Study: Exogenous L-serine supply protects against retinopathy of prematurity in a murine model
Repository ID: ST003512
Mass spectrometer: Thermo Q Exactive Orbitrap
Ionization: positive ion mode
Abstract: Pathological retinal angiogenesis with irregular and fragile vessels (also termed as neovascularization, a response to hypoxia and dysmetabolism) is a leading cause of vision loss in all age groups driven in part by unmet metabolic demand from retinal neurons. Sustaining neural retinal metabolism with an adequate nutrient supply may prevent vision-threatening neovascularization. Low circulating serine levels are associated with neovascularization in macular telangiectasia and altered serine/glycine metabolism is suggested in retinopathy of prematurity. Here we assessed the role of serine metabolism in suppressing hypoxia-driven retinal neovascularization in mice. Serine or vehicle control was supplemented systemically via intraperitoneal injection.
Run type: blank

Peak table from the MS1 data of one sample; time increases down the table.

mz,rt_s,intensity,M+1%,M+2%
417.8640,1236,1.6e4,-,-
294.8761,1236,1.2e4,-,-
293.0622,1236,9.4e3,-,-
174.1119,1236,6.6e3,-,-
86.1116,1237,1.3e4,-,-
416.3721,1237,1.3e4,-,-
356.2894,1237,1.2e4,-,-
274.8928,1237,1.2e4,-,-
141.0506,1237,1.1e4,-,-
382.3150,1237,8.2e3,-,-
225.1953,1237,7.5e3,-,-
311.2611,1237,6.9e3,-,-
73.0765,1237,6.8e3,-,-
276.1068,1237,6.6e3,-,-
293.1152,1237,6.3e3,-,-
274.2729,1237,6.2e3,-,-
320.2420,1239,7.7e3,-,-
120.0807,1246,5.9e3,-,-
96.9576,1247,2.3e4,-,-
258.9458,1249,9.7e3,-,-
145.0137,1250,2.7e4,-,-
147.1123,1250,9.2e3,-,-
338.8687,1251,8.1e3,-,-
243.2058,1254,7.3e3,-,-
433.3300,1254,7.0e3,-,-
112.0870,1255,2.9e4,-,-
95.0607,1255,2.1e4,-,-
140.9587,1257,2.0e4,-,-
279.9016,1258,6.2e3,-,-
258.9158,1260,6.4e3,-,-
134.1172,1261,5.9e3,-,-
251.0310,1262,1.2e4,-,-
231.0651,1262,7.3e3,-,-
212.1637,1262,6.5e3,-,-
110.0601,1262,6.0e3,-,-
267.1077,1265,6.4e3,-,-
231.0535,1265,6.4e3,-,-
105.9535,1266,4.5e4,-,-
240.0000,1266,1.5e4,-,-
144.0630,1268,7.6e3,-,-
138.0546,1268,7.1e3,-,-
163.0748,1268,6.7e3,-,-
131.1176,1269,3.4e4,-,-
162.9285,1269,2.9e4,-,-
129.9566,1269,1.0e4,-,-
97.0650,1269,6.1e3,-,-
402.8975,1269,6.1e3,-,-
307.0264,1271,2.8e4,-,-
300.8839,1271,2.6e4,-,-
322.8464,1271,8.5e3,-,-
203.9549,1271,7.8e3,-,-
280.8984,1271,6.5e3,-,-
324.9202,1272,1.2e4,-,-
147.0125,1272,9.1e3,-,-
347.1418,1272,6.8e3,-,-
314.9017,1272,6.5e3,-,-
278.9021,1273,3.4e4,-,-
145.0139,1273,2.7e4,-,-
325.1594,1273,1.1e4,-,-
191.0726,1273,6.9e3,-,-
356.8791,1273,6.7e3,-,-
164.9949,1275,1.2e4,-,-
218.9356,1276,2.9e4,-,-
144.9498,1276,2.7e4,-,-
146.9471,1276,1.2e4,-,-
208.9377,1276,1.1e4,-,-
280.9098,1276,7.7e3,-,-
328.8329,1276,7.2e3,-,-
136.9494,1277,1.6e4,-,-
120.0807,1277,5.9e3,-,-
226.9036,1279,9.9e3,-,-
260.1707,1279,8.7e3,-,-
202.9208,1280,4.5e4,-,-
264.9537,1280,2.3e4,-,-
242.9065,1280,1.4e4,-,-
151.0112,1280,9.4e3,-,-
380.8570,1280,6.5e3,-,-
137.1069,1280,6.2e3,-,-
230.0528,1282,3.3e4,-,-
144.9507,1282,2.4e4,-,-
164.9200,1282,1.0e4,-,-
166.0857,1282,6.2e3,-,-
186.9112,1283,1.8e4,-,-
192.1587,1283,8.0e3,-,-
212.9614,1284,6.3e3,-,-
274.2729,1284,6.0e3,-,-
134.1172,1284,5.9e3,-,-
128.9266,1286,1.0e4,-,-
187.1434,1287,7.3e3,-,-
242.9718,1289,3.3e4,-,-
164.9295,1289,3.0e4,-,-
268.8922,1289,2.0e4,-,-
318.8990,1289,9.1e3,-,-
264.8882,1289,7.4e3,-,-
84.9116,1289,6.3e3,-,-
105.9535,1290,4.1e4,-,-
230.0490,1290,1.9e4,-,-
112.0757,1290,7.7e3,-,-
374.8564,1290,6.0e3,-,-
161.1279,1291,1.0e4,-,-
